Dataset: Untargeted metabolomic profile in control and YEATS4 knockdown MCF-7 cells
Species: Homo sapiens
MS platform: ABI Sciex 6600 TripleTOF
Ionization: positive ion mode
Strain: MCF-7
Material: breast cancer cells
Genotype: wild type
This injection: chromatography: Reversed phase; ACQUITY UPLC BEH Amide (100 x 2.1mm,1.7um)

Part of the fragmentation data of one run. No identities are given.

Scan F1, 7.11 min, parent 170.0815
m/z: 72.0835 Int.: 1000
m/z: 124.0910 Int.: 432
m/z: 83.0632 Int.: 318
m/z: 96.0705 Int.: 238
m/z: 70.0681 Int.: 102
m/z: 97.0787 Int.: 93
m/z: 109.0790 Int.: 86
m/z: 95.0620 Int.: 54
m/z: 81.0493 Int.: 41
m/z: 68.0500 Int.: 36
m/z: 56.0516 Int.: 35
m/z: 57.0598 Int.: 34
m/z: 44.0497 Int.: 21

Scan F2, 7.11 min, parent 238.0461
m/z: 72.0799 Int.: 1000
m/z: 124.0894 Int.: 430
m/z: 96.0677 Int.: 344
m/z: 126.0588 Int.: 344
m/z: 184.0114 Int.: 344
m/z: 59.0536 Int.: 172
m/z: 68.0535 Int.: 172
m/z: 70.0681 Int.: 172
m/z: 83.0607 Int.: 172
m/z: 88.0400 Int.: 172
m/z: 95.0607 Int.: 172
m/z: 97.0828 Int.: 172
m/z: 102.9915 Int.: 172
m/z: 109.0746 Int.: 172

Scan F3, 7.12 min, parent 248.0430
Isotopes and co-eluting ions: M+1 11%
m/z: 72.0823 Int.: 1000
m/z: 97.0302 Int.: 165
m/z: 137.0645 Int.: 165
m/z: 136.0676 Int.: 132
m/z: 70.0658 Int.: 99
m/z: 150.0642 Int.: 99
m/z: 43.0205 Int.: 66
m/z: 57.0577 Int.: 66
m/z: 69.0344 Int.: 66
m/z: 73.0316 Int.: 66
m/z: 84.0846 Int.: 66
m/z: 98.9864 Int.: 66
m/z: 108.0482 Int.: 66
m/z: 148.0653 Int.: 66

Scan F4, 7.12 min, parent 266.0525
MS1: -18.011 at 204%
m/z: 126.0556 Int.: 1000
m/z: 98.0629 Int.: 600
m/z: 122.0734 Int.: 600
m/z: 123.0770 Int.: 600
m/z: 136.0725 Int.: 600
m/z: 61.0158 Int.: 400
m/z: 70.0681 Int.: 400
m/z: 72.0835 Int.: 400
m/z: 100.0786 Int.: 400
m/z: 101.0680 Int.: 400
m/z: 108.0482 Int.: 400
m/z: 56.0537 Int.: 200
m/z: 59.0504 Int.: 200
m/z: 60.0634 Int.: 200

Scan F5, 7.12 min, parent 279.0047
m/z: 149.0279 Int.: 1000
m/z: 57.0704 Int.: 143
m/z: 201.0506 Int.: 107
m/z: 145.9625 Int.: 38
m/z: 121.0276 Int.: 24

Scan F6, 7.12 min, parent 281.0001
m/z: 149.0279 Int.: 1000
m/z: 147.9541 Int.: 478
m/z: 151.0350 Int.: 287
m/z: 179.9524 Int.: 287
m/z: 279.1101 Int.: 287
m/z: 57.0726 Int.: 191
m/z: 93.0707 Int.: 191
m/z: 143.0399 Int.: 191
m/z: 150.0298 Int.: 191
m/z: 193.9604 Int.: 191
m/z: 263.1971 Int.: 191
m/z: 49.0552 Int.: 96
m/z: 68.9550 Int.: 96
m/z: 70.0740 Int.: 96

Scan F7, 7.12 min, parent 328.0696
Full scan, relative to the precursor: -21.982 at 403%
m/z: 70.0669 Int.: 1000
m/z: 57.0715 Int.: 750
m/z: 98.9877 Int.: 750
m/z: 196.0760 Int.: 500
m/z: 231.1134 Int.: 500
m/z: 236.1356 Int.: 500
m/z: 246.1213 Int.: 500
m/z: 253.0349 Int.: 500
m/z: 264.1350 Int.: 500
m/z: 265.0334 Int.: 500
m/z: 46.0665 Int.: 250
m/z: 55.0220 Int.: 250
m/z: 97.1174 Int.: 250
m/z: 109.8849 Int.: 250

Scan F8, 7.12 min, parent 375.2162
m/z: 375.2155 Int.: 1000
m/z: 201.0944 Int.: 750
m/z: 70.0693 Int.: 500
m/z: 76.0429 Int.: 500
m/z: 110.0381 Int.: 500
m/z: 127.0928 Int.: 500
m/z: 163.0762 Int.: 500
m/z: 173.0926 Int.: 500
m/z: 175.1251 Int.: 500
m/z: 180.0731 Int.: 500
m/z: 229.0350 Int.: 500
m/z: 231.0984 Int.: 500
m/z: 46.0637 Int.: 250
m/z: 55.0325 Int.: 250

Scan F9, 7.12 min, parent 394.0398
m/z: 264.9876 Int.: 1000
m/z: 221.7769 Int.: 667
m/z: 69.0355 Int.: 333
m/z: 84.9282 Int.: 333
m/z: 95.9947 Int.: 333
m/z: 120.0493 Int.: 333
m/z: 130.0568 Int.: 333
m/z: 136.0725 Int.: 333
m/z: 145.0877 Int.: 333
m/z: 147.0870 Int.: 333
m/z: 152.0766 Int.: 333
m/z: 163.9946 Int.: 333
m/z: 183.0271 Int.: 333
m/z: 198.1438 Int.: 333

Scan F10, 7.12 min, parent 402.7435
m/z: 72.0823 Int.: 1000
m/z: 97.0302 Int.: 1000
m/z: 129.1033 Int.: 750
m/z: 183.1165 Int.: 750
m/z: 84.0885 Int.: 500
m/z: 130.0552 Int.: 500
m/z: 136.0725 Int.: 500
m/z: 140.0687 Int.: 500
m/z: 173.1389 Int.: 500
m/z: 221.9926 Int.: 500
m/z: 227.0824 Int.: 500
m/z: 276.1666 Int.: 500
m/z: 368.2114 Int.: 500
m/z: 395.2003 Int.: 500

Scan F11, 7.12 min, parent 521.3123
m/z: 189.0961 Int.: 1000
m/z: 406.8175 Int.: 1000
m/z: 473.2914 Int.: 1000
m/z: 84.0820 Int.: 500
m/z: 108.0540 Int.: 500
m/z: 129.1113 Int.: 500
m/z: 142.9962 Int.: 500
m/z: 156.0818 Int.: 500
m/z: 164.9065 Int.: 500
m/z: 165.9495 Int.: 500
m/z: 167.2174 Int.: 500
m/z: 186.0339 Int.: 500
m/z: 228.1808 Int.: 500
m/z: 245.0795 Int.: 500

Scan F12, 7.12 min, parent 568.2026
m/z: 177.0403 Int.: 1000
m/z: 568.2081 Int.: 975
m/z: 421.1082 Int.: 843
m/z: 550.1499 Int.: 616
m/z: 231.0493 Int.: 355
m/z: 475.1185 Int.: 343
m/z: 306.0875 Int.: 229
m/z: 243.0552 Int.: 226
m/z: 245.0641 Int.: 109
m/z: 235.0268 Int.: 90
m/z: 130.0536 Int.: 72
m/z: 211.0784 Int.: 72
m/z: 271.0293 Int.: 72
m/z: 136.0381 Int.: 54

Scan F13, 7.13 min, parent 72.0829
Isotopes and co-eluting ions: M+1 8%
m/z: 44.0506 Int.: 1000
m/z: 56.0526 Int.: 1000
m/z: 42.0361 Int.: 500
m/z: 50.7588 Int.: 500
m/z: 51.4812 Int.: 500
m/z: 69.3546 Int.: 500
m/z: 43.0380 Int.: 428
m/z: 43.9136 Int.: 428
m/z: 48.9971 Int.: 428
m/z: 52.0211 Int.: 428
m/z: 55.0501 Int.: 428
m/z: 58.0031 Int.: 428
m/z: 59.5709 Int.: 428
m/z: 59.6892 Int.: 428

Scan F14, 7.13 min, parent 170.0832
m/z: 72.0822 Int.: 1000
m/z: 124.0893 Int.: 375
m/z: 96.0718 Int.: 148
m/z: 83.0632 Int.: 147
m/z: 109.0804 Int.: 88
m/z: 70.0645 Int.: 83
m/z: 44.0497 Int.: 80
m/z: 97.0758 Int.: 70
m/z: 56.0505 Int.: 57
m/z: 68.0512 Int.: 42
m/z: 95.0606 Int.: 33
m/z: 42.0352 Int.: 32
m/z: 81.0480 Int.: 22

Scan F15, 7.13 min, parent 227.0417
m/z: 124.0909 Int.: 1000
m/z: 72.0822 Int.: 555
m/z: 83.0632 Int.: 400
m/z: 110.0720 Int.: 400
m/z: 96.0731 Int.: 300
m/z: 70.0692 Int.: 200
m/z: 95.0633 Int.: 200
m/z: 109.0790 Int.: 200
m/z: 111.0828 Int.: 200
m/z: 43.0555 Int.: 100
m/z: 44.0478 Int.: 100
m/z: 56.0526 Int.: 100
m/z: 57.0364 Int.: 100
m/z: 62.9620 Int.: 100

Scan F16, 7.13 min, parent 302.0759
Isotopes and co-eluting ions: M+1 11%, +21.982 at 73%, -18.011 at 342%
m/z: 126.0571 Int.: 1000
m/z: 206.0247 Int.: 414
m/z: 108.0452 Int.: 389
m/z: 168.0670 Int.: 312
m/z: 84.0459 Int.: 287
m/z: 98.0642 Int.: 237
m/z: 109.0291 Int.: 193
m/z: 138.0600 Int.: 167
m/z: 150.0572 Int.: 163
m/z: 81.0353 Int.: 88
m/z: 140.9966 Int.: 58
m/z: 122.0625 Int.: 54
m/z: 144.0737 Int.: 54
m/z: 248.0363 Int.: 54

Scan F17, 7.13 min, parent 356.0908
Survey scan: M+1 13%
m/z: 76.0404 Int.: 1000
m/z: 84.0459 Int.: 827
m/z: 130.0551 Int.: 782
m/z: 181.0304 Int.: 732
m/z: 227.0378 Int.: 425
m/z: 124.0079 Int.: 372
m/z: 281.0550 Int.: 225
m/z: 209.0291 Int.: 197
m/z: 218.0152 Int.: 193
m/z: 190.0209 Int.: 138
m/z: 293.0622 Int.: 132
m/z: 235.0460 Int.: 127
m/z: 126.0586 Int.: 99
m/z: 173.0925 Int.: 92

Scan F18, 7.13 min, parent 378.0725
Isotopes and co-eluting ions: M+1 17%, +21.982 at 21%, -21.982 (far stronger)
m/z: 249.0200 Int.: 1000
m/z: 145.9947 Int.: 857
m/z: 181.0398 Int.: 857
m/z: 221.0595 Int.: 686
m/z: 179.1124 Int.: 514
m/z: 227.0420 Int.: 514
m/z: 76.0404 Int.: 343
m/z: 98.0211 Int.: 343
m/z: 110.0204 Int.: 343
m/z: 124.0079 Int.: 343
m/z: 130.0551 Int.: 343
m/z: 135.0840 Int.: 343
m/z: 178.0982 Int.: 343
m/z: 192.0001 Int.: 343

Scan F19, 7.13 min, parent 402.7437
m/z: 70.0669 Int.: 1000
m/z: 129.1080 Int.: 1000
m/z: 72.0834 Int.: 667
m/z: 97.0301 Int.: 667
m/z: 183.1182 Int.: 667
m/z: 184.1180 Int.: 667
m/z: 47.9725 Int.: 333
m/z: 74.0462 Int.: 333
m/z: 84.0884 Int.: 333
m/z: 101.1074 Int.: 333
m/z: 102.0565 Int.: 333
m/z: 110.0602 Int.: 333
m/z: 122.1106 Int.: 333
m/z: 130.0535 Int.: 333

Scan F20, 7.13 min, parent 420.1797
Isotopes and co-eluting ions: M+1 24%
m/z: 258.1145 Int.: 1000
m/z: 104.1083 Int.: 601
m/z: 97.0301 Int.: 202
m/z: 129.1064 Int.: 135
m/z: 250.7506 Int.: 135
m/z: 60.0829 Int.: 67
m/z: 99.0003 Int.: 67
m/z: 106.0155 Int.: 67
m/z: 110.0675 Int.: 67
m/z: 115.0427 Int.: 67
m/z: 133.8829 Int.: 67
m/z: 135.0595 Int.: 67
m/z: 149.0261 Int.: 67
m/z: 175.1026 Int.: 67

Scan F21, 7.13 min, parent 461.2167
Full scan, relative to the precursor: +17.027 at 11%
m/z: 461.2218 Int.: 1000
m/z: 175.1268 Int.: 376
m/z: 273.1270 Int.: 225
m/z: 304.1773 Int.: 225
m/z: 70.0657 Int.: 150
m/z: 133.1083 Int.: 150
m/z: 152.0626 Int.: 150
m/z: 154.0499 Int.: 150
m/z: 158.0967 Int.: 150
m/z: 255.1247 Int.: 150
m/z: 258.1145 Int.: 150
m/z: 290.1631 Int.: 150
m/z: 325.1933 Int.: 150
m/z: 441.4991 Int.: 150

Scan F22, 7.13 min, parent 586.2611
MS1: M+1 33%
m/z: 180.0918 Int.: 1000
m/z: 308.1067 Int.: 39
m/z: 461.2218 Int.: 26
m/z: 472.0139 Int.: 26

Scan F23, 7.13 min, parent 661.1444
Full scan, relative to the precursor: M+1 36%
m/z: 123.0613 Int.: 1000
m/z: 247.1010 Int.: 572
m/z: 415.0418 Int.: 442
m/z: 180.0918 Int.: 284
m/z: 219.0810 Int.: 213
m/z: 343.1313 Int.: 213
m/z: 348.0927 Int.: 213
m/z: 425.0536 Int.: 213
m/z: 97.0329 Int.: 142
m/z: 136.0675 Int.: 142
m/z: 428.0548 Int.: 142
m/z: 539.0871 Int.: 142
m/z: 586.3361 Int.: 142
m/z: 57.9785 Int.: 71

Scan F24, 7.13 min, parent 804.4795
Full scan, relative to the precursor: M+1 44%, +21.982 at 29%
m/z: 804.4864 Int.: 1000
m/z: 787.4689 Int.: 194
m/z: 454.2611 Int.: 129
m/z: 661.3536 Int.: 129
m/z: 786.4714 Int.: 129
m/z: 60.9609 Int.: 65
m/z: 79.0825 Int.: 65
m/z: 85.0396 Int.: 65
m/z: 146.9454 Int.: 65
m/z: 218.2103 Int.: 65
m/z: 223.0805 Int.: 65
m/z: 225.0284 Int.: 65
m/z: 229.0518 Int.: 65
m/z: 245.1937 Int.: 65

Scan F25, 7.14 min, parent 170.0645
m/z: 72.0834 Int.: 1000
m/z: 124.0925 Int.: 258
m/z: 83.0619 Int.: 126
m/z: 96.0718 Int.: 124
m/z: 109.0790 Int.: 57
m/z: 70.0693 Int.: 56
m/z: 44.0516 Int.: 49
m/z: 56.0505 Int.: 47
m/z: 42.0352 Int.: 42
m/z: 97.0786 Int.: 40
m/z: 57.0598 Int.: 30
m/z: 81.0480 Int.: 25

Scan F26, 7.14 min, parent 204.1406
m/z: 84.0833 Int.: 1000
m/z: 72.0834 Int.: 287
m/z: 98.0614 Int.: 159
m/z: 138.0584 Int.: 147
m/z: 96.0470 Int.: 127
m/z: 70.0669 Int.: 104
m/z: 85.0306 Int.: 104
m/z: 56.0505 Int.: 83
m/z: 124.0909 Int.: 83
m/z: 69.0390 Int.: 62
m/z: 81.0366 Int.: 62
m/z: 97.0302 Int.: 62
m/z: 109.0819 Int.: 62
m/z: 126.0571 Int.: 62

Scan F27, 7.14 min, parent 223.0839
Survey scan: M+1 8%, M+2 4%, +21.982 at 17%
m/z: 88.0241 Int.: 1000
m/z: 134.0310 Int.: 204
m/z: 56.0515 Int.: 41

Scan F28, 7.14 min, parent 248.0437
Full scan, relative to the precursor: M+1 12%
m/z: 72.0798 Int.: 1000
m/z: 88.0228 Int.: 861
m/z: 134.0326 Int.: 349
m/z: 136.0643 Int.: 128
m/z: 84.0820 Int.: 103
m/z: 137.0710 Int.: 103
m/z: 70.0657 Int.: 77
m/z: 97.0288 Int.: 77
m/z: 98.9877 Int.: 77
m/z: 56.0505 Int.: 51
m/z: 44.0544 Int.: 26
m/z: 54.0320 Int.: 26
m/z: 55.0158 Int.: 26
m/z: 57.0598 Int.: 26

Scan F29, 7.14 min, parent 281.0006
m/z: 147.9575 Int.: 1000
m/z: 70.0669 Int.: 750
m/z: 179.9467 Int.: 750
m/z: 72.0858 Int.: 500
m/z: 97.0288 Int.: 500
m/z: 136.0675 Int.: 500
m/z: 150.0280 Int.: 500
m/z: 158.0986 Int.: 500
m/z: 44.0488 Int.: 250
m/z: 71.0716 Int.: 250
m/z: 73.0279 Int.: 250
m/z: 74.0233 Int.: 250
m/z: 75.0583 Int.: 250
m/z: 78.9863 Int.: 250

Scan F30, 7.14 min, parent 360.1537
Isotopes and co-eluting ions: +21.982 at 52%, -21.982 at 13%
m/z: 70.0669 Int.: 1000
m/z: 84.0807 Int.: 356
m/z: 245.1300 Int.: 285
m/z: 116.0761 Int.: 214
m/z: 304.1701 Int.: 214
m/z: 72.0822 Int.: 143
m/z: 97.0315 Int.: 143
m/z: 112.0894 Int.: 143
m/z: 167.0865 Int.: 143
m/z: 181.1061 Int.: 143
m/z: 185.1092 Int.: 143
m/z: 196.0661 Int.: 143
m/z: 197.1105 Int.: 143
m/z: 287.1547 Int.: 143
